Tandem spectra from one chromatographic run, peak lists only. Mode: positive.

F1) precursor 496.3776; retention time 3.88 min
ms2 = {62.061: 5, 75.047: 4, 98.983: 4, 104.107: 8, 141.165: 3, 153.055: 3, 173.020: 6, 184.070: 63, 258.113: 4, 301.137: 10, 302.135: 6, 313.279: 4, 324.348: 5, 341.359: 4, 355.361: 16, 413.266: 6, 414.270: 100, 419.354: 15, 443.352: 5, 446.369: 20, 453.336: 78, 461.360: 44, 478.313: 4, 478.333: 10, 478.361: 56, 478.399: 18, 479.367: 13, 479.478: 4}

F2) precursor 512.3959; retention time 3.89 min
ms2 = {155.071: 5, 177.088: 4, 277.181: 4, 305.325: 5, 315.301: 4, 323.326: 4, 333.320: 5, 335.329: 11, 361.309: 5, 361.327: 9, 363.326: 10, 371.327: 4, 379.360: 41, 381.333: 4, 389.343: 9, 403.367: 4, 407.347: 11, 415.361: 5, 417.343: 10, 421.370: 70, 431.357: 12, 435.354: 4, 449.360: 34, 459.350: 5, 467.369: 47, 477.366: 40, 495.369: 60, 512.396: 100}

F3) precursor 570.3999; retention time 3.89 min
ms2 = {74.099: 3, 88.114: 3, 125.054: 2, 127.037: 9, 275.069: 3, 307.300: 3, 333.315: 3, 370.328: 2, 377.345: 11, 381.340: 4, 387.318: 4, 387.331: 8, 405.334: 36, 447.338: 5, 463.346: 2, 475.320: 5, 475.349: 7, 479.373: 17, 493.355: 45, 507.375: 14, 534.338: 4, 535.346: 6, 535.367: 2, 535.390: 4, 553.356: 11, 553.377: 27, 553.440: 4, 570.401: 100}

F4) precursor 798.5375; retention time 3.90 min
ms2 = {149.022: 16, 167.033: 5, 184.072: 3, 261.150: 3, 279.158: 8, 391.285: 100, 408.311: 4, 780.545: 10}

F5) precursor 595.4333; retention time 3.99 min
ms2 = {59.062: 8, 101.105: 1, 184.069: 1, 301.150: 1, 317.115: 13, 317.203: 1, 383.336: 1, 413.275: 1, 478.395: 1, 488.058: 1, 539.130: 1, 539.148: 2, 551.202: 1, 560.454: 1, 560.475: 1, 578.500: 1, 595.430: 100}

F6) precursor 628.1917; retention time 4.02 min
ms2 = {207.033: 5, 223.063: 23, 241.071: 3, 267.001: 15, 281.051: 17, 297.082: 10, 341.016: 14, 355.070: 85, 371.102: 100, 429.089: 14, 445.121: 29, 517.247: 3, 593.158: 12, 611.165: 8, 611.299: 14, 628.198: 83}

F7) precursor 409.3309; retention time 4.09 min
ms2 = {113.134: 2, 149.022: 53, 150.026: 26, 167.033: 7, 168.037: 3, 261.150: 2, 279.159: 3, 280.165: 6, 392.288: 59, 409.326: 100}

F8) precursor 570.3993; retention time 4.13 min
ms2 = {127.038: 18, 133.066: 11, 177.090: 100, 275.076: 12, 307.304: 7, 333.317: 8, 371.212: 15, 377.336: 11, 381.335: 10, 387.330: 22, 389.341: 13, 405.337: 93, 415.324: 5, 429.352: 6, 431.362: 5, 435.352: 6, 447.349: 8, 463.339: 5, 465.344: 7, 475.341: 11, 479.379: 23, 493.353: 86, 507.371: 11, 517.472: 6, 535.366: 40, 553.324: 5, 553.374: 94, 553.429: 7}

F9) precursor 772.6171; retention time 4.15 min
ms2 = {133.084: 1, 177.111: 1, 184.073: 16, 385.375: 1, 413.268: 1, 414.270: 1, 613.472: 1, 754.488: 1, 754.532: 4, 755.588: 10, 772.611: 100}

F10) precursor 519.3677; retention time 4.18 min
ms2 = {59.063: 3, 129.102: 11, 181.048: 9, 413.262: 17, 414.976: 3, 447.347: 88, 459.339: 3, 459.358: 6, 460.247: 6, 489.353: 7, 501.350: 14, 519.370: 100}

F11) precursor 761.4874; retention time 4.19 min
ms2 = {179.106: 3, 219.174: 55, 688.402: 3, 701.387: 2, 743.547: 2, 744.457: 12, 744.571: 2, 761.486: 100}

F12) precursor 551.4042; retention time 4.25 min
ms2 = {59.063: 25, 88.113: 8, 273.104: 3, 399.319: 9, 417.313: 1, 490.252: 3, 491.243: 17, 499.278: 3, 510.254: 4, 534.458: 4, 551.401: 100}

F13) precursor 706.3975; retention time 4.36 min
ms2 = {88.113: 17, 184.060: 1, 184.075: 1, 301.144: 2, 302.136: 1, 369.356: 5, 413.264: 4, 427.295: 1, 428.291: 3, 600.161: 1, 616.146: 1, 616.179: 1, 617.159: 1, 645.209: 1, 646.168: 4, 646.192: 1, 646.221: 1, 660.138: 4, 660.177: 5, 665.190: 1, 671.402: 1, 689.427: 2, 689.531: 3, 706.403: 100}

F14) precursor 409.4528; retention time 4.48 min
ms2 = {149.022: 12, 150.026: 6, 167.033: 2, 168.035: 1, 213.232: 1, 241.262: 1, 279.159: 1, 280.161: 1, 392.286: 14, 409.452: 100}

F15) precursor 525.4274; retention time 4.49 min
ms2 = {59.062: 18, 101.105: 1, 104.108: 3, 116.107: 1, 125.000: 3, 127.043: 2, 165.090: 2, 184.071: 20, 185.075: 5, 247.167: 2, 301.140: 4, 342.307: 3, 377.343: 2, 381.343: 2, 387.324: 2, 405.331: 4, 407.353: 2, 419.356: 4, 429.341: 3, 430.379: 11, 465.335: 2, 479.376: 9, 484.352: 10, 490.196: 4, 490.401: 18, 507.366: 20, 508.420: 2, 525.424: 100}

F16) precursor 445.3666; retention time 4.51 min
ms2 = {59.063: 9, 149.094: 11, 151.077: 30, 163.073: 8, 165.093: 28, 167.066: 27, 167.076: 15, 174.155: 18, 177.089: 20, 189.090: 9, 203.110: 35, 221.115: 25, 231.132: 13, 245.158: 9, 296.983: 16, 307.303: 9, 312.298: 21, 331.274: 15, 341.023: 19, 371.308: 13, 399.328: 14, 417.369: 8, 427.269: 10, 427.357: 100, 427.378: 42, 428.272: 9, 428.361: 16, 428.383: 8}

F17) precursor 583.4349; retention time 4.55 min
ms2 = {59.063: 7, 88.110: 1, 129.056: 1, 147.064: 1, 219.166: 3, 219.183: 1, 302.138: 1, 305.189: 1, 345.058: 1, 413.249: 2, 413.270: 2, 413.325: 4, 414.324: 3, 414.340: 2, 425.337: 1, 431.337: 5, 431.361: 1, 432.345: 13, 436.295: 1, 479.305: 2, 501.360: 1, 548.387: 2, 548.427: 4, 548.503: 1, 565.422: 1, 566.396: 5, 566.430: 10, 583.436: 100}

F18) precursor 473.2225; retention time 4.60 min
ms2 = {147.020: 10, 147.117: 3, 165.031: 4, 229.003: 5, 305.034: 5, 361.097: 12, 417.160: 100, 473.223: 56}

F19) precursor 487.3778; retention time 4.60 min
ms2 = {59.063: 9, 97.076: 2, 135.082: 2, 151.073: 3, 165.092: 6, 179.069: 3, 191.106: 3, 203.111: 2, 223.092: 2, 301.224: 2, 427.258: 2, 427.351: 8, 445.368: 50, 469.361: 4, 487.382: 100}

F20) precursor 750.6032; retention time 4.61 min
ms2 = {413.268: 100, 617.185: 7, 750.605: 26}

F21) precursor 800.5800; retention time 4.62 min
ms2 = {184.072: 16, 391.283: 3, 392.292: 3, 393.290: 2, 782.569: 76, 800.580: 100}

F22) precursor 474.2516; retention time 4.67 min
ms2 = {147.020: 10, 148.024: 3, 165.031: 4, 229.003: 4, 305.035: 3, 361.098: 5, 362.100: 9, 417.160: 24, 418.164: 100}

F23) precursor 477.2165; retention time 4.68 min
ms2 = {213.163: 4, 215.142: 11, 223.051: 17, 243.174: 4, 271.207: 20, 279.115: 29, 305.035: 17, 335.178: 58, 361.097: 42, 417.160: 100, 477.217: 7}

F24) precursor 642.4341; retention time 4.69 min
ms2 = {119.085: 9, 385.294: 9, 487.347: 5, 505.354: 16, 512.200: 10, 513.196: 10, 568.252: 5, 569.266: 11, 621.306: 3, 624.331: 5, 625.322: 100, 625.410: 50, 642.437: 37}

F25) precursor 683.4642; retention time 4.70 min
ms2 = {223.050: 3, 272.209: 3, 280.125: 4, 335.183: 4, 337.191: 4, 453.128: 4, 454.124: 7, 455.123: 4, 509.183: 4, 510.192: 17, 511.191: 29, 566.256: 9, 567.256: 19, 621.299: 5, 622.317: 21, 623.317: 100, 624.436: 6, 643.288: 6, 683.471: 30}

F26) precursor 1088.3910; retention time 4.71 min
ms2 = {468.251: 4, 616.178: 100, 643.293: 8, 644.289: 4, 644.319: 3, 1088.393: 42}

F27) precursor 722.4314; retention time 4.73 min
ms2 = {102.128: 20, 509.186: 8, 565.247: 6, 621.313: 100, 722.426: 59}

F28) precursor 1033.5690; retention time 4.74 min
ms2 = {413.268: 40, 643.294: 80, 1033.574: 100}

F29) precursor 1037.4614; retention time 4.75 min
ms2 = {335.175: 3, 417.162: 18, 417.197: 4, 509.169: 4, 509.191: 4, 565.252: 12, 621.312: 100, 622.312: 7, 639.345: 5, 643.307: 4, 977.498: 3, 977.557: 3, 993.299: 5, 1037.468: 60}

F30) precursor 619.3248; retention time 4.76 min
ms2 = {431.143: 70, 509.182: 38, 559.182: 100, 560.154: 20, 560.174: 80, 601.477: 62, 601.527: 41}

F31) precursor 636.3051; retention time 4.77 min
ms2 = {334.239: 16, 509.172: 14, 509.193: 17, 565.260: 43, 565.622: 7, 601.461: 6, 619.307: 53, 619.443: 11, 619.471: 11, 619.487: 8, 621.307: 100, 636.296: 34}

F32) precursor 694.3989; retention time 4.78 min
ms2 = {74.097: 10, 579.539: 31, 621.308: 3, 694.403: 100}

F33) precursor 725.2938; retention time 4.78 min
ms2 = {623.322: 3, 624.320: 7, 643.294: 100, 684.236: 5, 725.295: 52}

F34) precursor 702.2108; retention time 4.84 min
ms2 = {184.072: 2, 207.032: 2, 223.063: 9, 266.999: 6, 281.051: 11, 297.082: 6, 315.094: 2, 341.018: 15, 355.070: 37, 371.101: 38, 429.089: 29, 445.121: 29, 463.133: 1, 503.112: 1, 519.139: 2, 643.293: 24, 644.297: 6, 651.151: 1, 667.178: 10, 685.191: 2, 702.213: 100}

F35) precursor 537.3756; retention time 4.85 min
ms2 = {99.038: 1, 125.060: 6, 141.061: 1, 151.037: 2, 153.053: 18, 171.064: 11, 191.105: 2, 203.143: 1, 213.077: 2, 231.086: 7, 289.282: 1, 307.300: 10, 371.324: 2, 389.342: 28, 407.342: 2, 407.354: 5, 417.332: 7, 417.346: 4, 431.359: 5, 435.351: 4, 441.340: 3, 449.364: 4, 459.350: 12, 477.360: 12, 491.371: 1, 519.369: 12, 535.678: 1, 537.382: 100}

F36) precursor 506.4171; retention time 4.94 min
ms2 = {88.079: 5, 88.112: 100, 116.140: 5, 131.087: 3, 137.055: 4, 149.088: 3, 165.094: 12, 167.069: 5, 181.101: 4, 236.148: 4, 264.201: 3, 306.227: 5, 385.348: 6, 386.361: 6, 400.362: 16, 400.391: 3, 404.365: 44, 418.372: 22, 428.365: 33, 429.334: 3, 445.364: 6, 446.375: 99, 488.387: 6, 488.417: 7, 489.316: 3, 489.399: 6}

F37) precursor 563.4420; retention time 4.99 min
ms2 = {59.064: 14, 101.104: 1, 173.072: 8, 209.085: 1, 229.101: 1, 285.123: 1, 285.160: 5, 413.263: 2, 503.385: 3, 545.493: 2, 563.438: 100}

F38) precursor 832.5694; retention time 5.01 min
ms2 = {184.071: 9, 219.174: 9, 293.224: 4, 311.255: 58, 361.277: 5, 385.276: 13, 413.265: 15, 414.272: 12, 441.300: 14, 442.296: 10, 487.286: 7, 561.300: 6, 591.258: 4, 621.482: 6, 639.495: 27, 647.323: 6, 647.504: 100, 772.552: 5, 774.570: 4, 797.538: 4, 815.541: 4, 829.891: 4}

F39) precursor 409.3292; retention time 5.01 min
ms2 = {57.072: 4, 71.086: 6, 149.022: 100, 150.026: 44, 167.032: 14, 168.037: 7, 261.160: 4, 262.153: 6, 279.166: 5, 280.160: 12, 391.311: 4, 392.289: 79}

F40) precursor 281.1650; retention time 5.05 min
ms2 = {121.028: 4, 122.031: 4, 123.033: 4, 149.022: 59, 150.026: 91, 151.028: 100, 205.090: 5, 206.088: 9, 207.092: 18, 281.164: 22}

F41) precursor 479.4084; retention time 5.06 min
ms2 = {88.112: 100, 89.115: 22, 444.375: 3}

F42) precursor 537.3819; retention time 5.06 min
ms2 = {125.061: 6, 153.054: 21, 165.055: 3, 171.065: 7, 213.075: 3, 231.084: 7, 281.047: 3, 307.300: 6, 315.298: 4, 361.321: 3, 363.324: 3, 389.344: 18, 391.369: 3, 393.342: 15, 407.356: 3, 417.334: 16, 431.342: 5, 431.364: 6, 435.344: 2, 449.372: 5, 455.317: 7, 459.350: 19, 477.355: 21, 477.383: 12, 491.371: 4, 519.362: 12, 519.385: 4, 537.379: 100}

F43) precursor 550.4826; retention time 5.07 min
ms2 = {88.079: 3, 88.113: 37, 317.111: 7, 318.117: 3, 382.135: 16, 424.339: 7, 429.382: 6, 438.194: 12, 490.248: 14, 494.245: 43, 494.268: 16, 509.299: 2, 532.480: 2, 533.456: 4, 533.487: 6, 550.488: 100}

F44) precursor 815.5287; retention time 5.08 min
ms2 = {184.072: 7, 219.174: 26, 337.273: 2, 338.280: 2, 363.303: 3, 364.288: 2, 413.265: 38, 580.339: 2, 602.328: 2, 638.456: 2, 658.385: 7, 683.588: 2, 686.379: 7, 697.513: 1, 697.534: 2, 755.488: 3, 770.514: 2, 797.515: 2, 797.561: 5, 797.587: 4, 797.668: 2, 798.495: 8, 798.523: 3, 798.541: 1, 815.536: 100}

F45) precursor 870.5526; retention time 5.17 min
ms2 = {184.073: 22, 391.284: 17, 480.405: 48, 687.499: 50, 697.530: 5, 698.536: 21, 707.309: 8, 794.538: 4, 808.477: 14, 809.455: 4, 810.470: 91, 811.491: 100, 811.548: 4, 812.582: 4, 852.595: 10, 852.625: 15}

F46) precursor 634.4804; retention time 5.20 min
ms2 = {104.108: 2, 133.088: 1, 184.072: 5, 348.254: 3, 366.268: 2, 369.355: 1, 385.368: 1, 429.355: 1, 498.154: 2, 499.148: 2, 499.169: 1, 556.144: 1, 556.177: 1, 557.143: 1, 557.185: 1, 558.173: 1, 561.154: 1, 572.179: 6, 572.210: 1, 576.387: 1, 593.320: 2, 616.177: 1, 616.206: 1, 616.456: 1, 616.488: 7, 617.181: 17, 617.432: 2, 634.479: 100}

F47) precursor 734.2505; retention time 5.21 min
ms2 = {456.320: 3, 616.177: 100, 638.163: 4, 674.229: 22, 734.251: 10}

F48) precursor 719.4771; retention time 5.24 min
ms2 = {184.072: 19, 219.174: 24, 496.281: 4, 616.179: 14, 617.182: 100, 702.448: 28, 719.475: 26}

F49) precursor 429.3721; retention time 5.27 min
ms2 = {59.064: 2, 119.082: 2, 163.105: 4, 163.124: 2, 165.089: 48, 175.103: 1, 177.098: 4, 179.100: 1, 191.103: 2, 199.136: 2, 201.130: 2, 205.122: 6, 219.140: 3, 383.333: 1, 399.776: 3, 412.385: 2, 429.376: 100}

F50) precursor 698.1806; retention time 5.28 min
ms2 = {521.139: 10, 594.167: 13, 638.157: 100, 656.173: 12, 698.181: 59}

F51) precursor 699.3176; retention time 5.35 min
ms2 = {521.151: 3, 522.143: 17, 579.542: 4, 594.176: 3, 595.172: 9, 595.205: 3, 601.520: 4, 638.155: 6, 639.162: 100, 657.165: 10, 682.394: 11}

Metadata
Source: Mus musculus
Study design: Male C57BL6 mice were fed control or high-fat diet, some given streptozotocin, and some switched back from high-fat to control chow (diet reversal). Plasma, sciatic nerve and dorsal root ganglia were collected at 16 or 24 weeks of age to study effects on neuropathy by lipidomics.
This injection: strain: C57BL/6; time: 24 weeks of age; treatment: high-fat diet; material: plasma
Dataset: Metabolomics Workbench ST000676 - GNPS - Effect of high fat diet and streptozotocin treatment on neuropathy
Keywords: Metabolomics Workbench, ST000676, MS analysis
